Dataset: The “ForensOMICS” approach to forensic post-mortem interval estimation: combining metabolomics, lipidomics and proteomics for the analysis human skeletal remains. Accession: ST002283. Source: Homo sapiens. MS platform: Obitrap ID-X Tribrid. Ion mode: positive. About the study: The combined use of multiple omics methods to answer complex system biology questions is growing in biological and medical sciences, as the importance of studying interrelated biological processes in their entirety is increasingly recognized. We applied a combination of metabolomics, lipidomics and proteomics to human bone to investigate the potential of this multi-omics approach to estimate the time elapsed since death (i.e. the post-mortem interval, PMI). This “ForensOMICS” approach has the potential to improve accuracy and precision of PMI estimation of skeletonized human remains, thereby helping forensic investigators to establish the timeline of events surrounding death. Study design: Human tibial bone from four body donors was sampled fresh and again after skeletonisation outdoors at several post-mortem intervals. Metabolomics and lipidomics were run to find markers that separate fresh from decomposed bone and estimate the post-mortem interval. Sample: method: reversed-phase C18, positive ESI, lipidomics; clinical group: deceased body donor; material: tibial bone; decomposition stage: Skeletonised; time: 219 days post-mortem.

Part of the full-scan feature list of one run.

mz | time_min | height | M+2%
880.1115 | 2.50 | 4.6e5 | -
1124.8214 | 2.50 | 4.4e5 | -
1168.8473 | 2.50 | 4.1e5 | -
356.3521 | 2.50 | 4.1e5 | -
371.3423 | 2.50 | 3.6e5 | -
576.4105 | 2.50 | 3.4e5 | -
1008.7385 | 2.50 | 3.3e5 | -
519.4048 | 2.50 | 3.1e5 | -
1020.7744 | 2.50 | 3.0e5 | -
487.3603 | 2.50 | 3.0e5 | -
504.3894 | 2.50 | 2.9e5 | -
854.5740 | 2.50 | 2.5e5 | -
531.3862 | 2.50 | 2.5e5 | -
832.5609 | 2.50 | 2.3e5 | -
924.6392 | 2.50 | 2.1e5 | -
713.5101 | 2.50 | 2.1e5 | -
761.5451 | 2.50 | 2.0e5 | -
752.5155 | 2.50 | 2.0e5 | -
744.5820 | 2.50 | 2.0e5 | -
517.3707 | 2.50 | 2.0e5 | -
363.3369 | 2.50 | 1.6e5 | -
548.3925 | 2.51 | 6.0e5 | -
492.3642 | 2.51 | 2.9e5 | -
548.4261 | 2.51 | 2.6e5 | -
727.5260 | 2.51 | 1.8e5 | -
470.8519 | 2.51 | 1.7e5 | -
713.0085 | 2.53 | 6.8e5 | -
510.4359 | 2.53 | 4.9e5 | -
804.6031 | 2.53 | 2.5e5 | -
471.3944 | 2.53 | 2.2e5 | -
1078.8165 | 2.53 | 1.9e5 | -
837.0887 | 2.53 | 1.9e5 | -
848.6292 | 2.53 | 1.9e5 | -
465.4200 | 2.53 | 1.7e5 | -
399.3369 | 2.54 | 7.3e5 | -
504.3678 | 2.54 | 6.6e5 | -
695.1462 | 2.54 | 2.5e5 | -
810.5484 | 2.54 | 2.2e5 | -
709.8218 | 2.54 | 2.0e5 | -
484.3794 | 2.54 | 1.8e5 | -
380.2952 | 2.54 | 1.6e5 | -
448.3631 | 2.55 | 3.3e5 | -
559.4823 | 2.55 | 2.4e5 | -
789.0367 | 2.55 | 1.9e5 | -
485.4100 | 2.55 | 1.9e5 | -
437.3887 | 2.55 | 1.9e5 | -
384.3262 | 2.55 | 1.8e5 | -
572.9326 | 2.55 | 1.8e5 | -
577.4459 | 2.55 | 1.8e5 | -
461.3258 | 2.56 | 2.2e5 | -
359.3419 | 2.57 | 4.3e5 | -
420.3320 | 2.57 | 3.4e5 | -
563.0679 | 2.59 | 7.5e5 | -
767.0238 | 2.59 | 2.7e5 | -
481.2922 | 2.59 | 2.2e5 | -
565.4980 | 2.59 | 1.8e5 | -
466.4099 | 2.60 | 7.0e5 | -
668.9825 | 2.60 | 6.0e5 | -
651.1203 | 2.60 | 5.5e5 | -
716.5507 | 2.60 | 5.1e5 | -
665.7957 | 2.60 | 4.5e5 | -
425.3525 | 2.60 | 4.1e5 | -
989.6761 | 2.60 | 3.8e5 | -
680.4739 | 2.60 | 3.4e5 | -
760.5770 | 2.60 | 3.4e5 | -
554.4619 | 2.60 | 3.3e5 | -
1010.0713 | 2.60 | 2.9e5 | -
788.5345 | 2.60 | 2.6e5 | -
536.3702 | 2.60 | 2.4e5 | -
1011.6875 | 2.60 | 2.0e5 | -
459.3467 | 2.60 | 2.0e5 | -
585.4751 | 2.60 | 2.0e5 | -
457.3788 | 2.60 | 1.9e5 | -
511.4395 | 2.60 | 1.9e5 | -
537.1488 | 2.60 | 1.8e5 | -
621.4171 | 2.60 | 1.7e5 | -
392.3737 | 2.60 | 1.7e5 | -
491.4569 | 2.60 | 1.7e5 | -
612.5041 | 2.60 | 1.6e5 | -
554.1750 | 2.61 | 7.0e5 | 27
371.1014 | 2.61 | 5.6e5 | -
695.4804 | 2.61 | 2.5e5 | -
524.4156 | 2.61 | 2.1e5 | -
593.2746 | 2.61 | 1.9e5 | -
1018.5846 | 2.62 | 2.4e5 | -
766.5222 | 2.62 | 2.2e5 | -
508.4353 | 2.65 | 3.4e5 | -
485.3585 | 2.66 | 2.5e5 | -
453.4202 | 2.66 | 2.4e5 | -
636.4449 | 2.67 | 7.8e5 | -
945.6492 | 2.67 | 6.0e5 | -
479.4358 | 2.67 | 5.8e5 | -
523.3238 | 2.67 | 5.4e5 | -
651.7892 | 2.67 | 3.8e5 | -
967.6627 | 2.67 | 3.7e5 | -
385.3580 | 2.67 | 3.2e5 | -
361.3575 | 2.67 | 2.7e5 | -
517.4147 | 2.67 | 2.6e5 | -
744.5100 | 2.67 | 2.5e5 | -
547.4827 | 2.67 | 2.4e5 | -
